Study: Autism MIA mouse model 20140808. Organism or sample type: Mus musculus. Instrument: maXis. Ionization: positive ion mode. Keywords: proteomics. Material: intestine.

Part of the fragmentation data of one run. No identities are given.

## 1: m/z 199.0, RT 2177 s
46.6:388  53.3:363  92.0:396  100.1:396  149.0:462  151.0:520  159.0:999  175.0:941  183.1:380  199.0:570

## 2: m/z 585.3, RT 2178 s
146.1:205  147.0:214  195.1:214  240.1:205  245.1:214  286.9:275  299.1:999  443.2:266  492.2:240  585.4:227

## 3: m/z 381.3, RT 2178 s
109.3:839  184.1:963  253.1:785  285.1:856  297.1:999  324.3:731  339.2:803  379.2:696  381.3:767  381.4:856

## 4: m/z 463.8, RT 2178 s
240.9:373  299.2:396  315.3:365  319.7:373  334.6:365  399.2:357  400.3:420  447.2:396  463.8:999  463.9:357

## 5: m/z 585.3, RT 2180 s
117.1:270  226.1:218  299.1:999  299.2:227  300.1:458  353.2:227  421.2:214  582.4:236  585.3:240  585.4:231

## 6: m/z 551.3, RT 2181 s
184.1:310  252.3:497  264.3:629  282.3:361  518.5:476  519.5:340  536.5:999  537.5:429  548.3:417  551.4:446

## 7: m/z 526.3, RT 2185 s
155.0:445  217.2:423  339.3:591  340.3:438  341.3:999  342.3:685  422.3:416  523.0:423  526.3:962  526.5:569

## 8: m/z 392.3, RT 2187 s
136.1:362  149.0:999  167.0:336  181.0:416  184.1:389  264.3:354  318.2:389  323.2:336  392.3:354  392.3:813

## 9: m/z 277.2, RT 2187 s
127.1:325  146.1:325  146.1:479  163.1:366  170.0:463  180.0:357  180.1:439  235.2:422  275.1:349  277.2:999

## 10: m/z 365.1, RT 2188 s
66.4:247  140.0:253  143.0:247  159.0:247  184.1:443  261.2:281  264.3:253  284.3:258  361.2:292  365.1:999

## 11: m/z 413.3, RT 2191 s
149.1:155  239.2:144  276.9:136  300.9:203  331.2:162  340.2:151  353.2:140  359.3:140  371.2:151  413.3:999

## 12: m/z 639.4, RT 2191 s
184.1:496  198.0:380  199.0:284  208.9:290  217.2:354  285.8:271  377.2:284  578.5:277  636.4:284  639.4:999
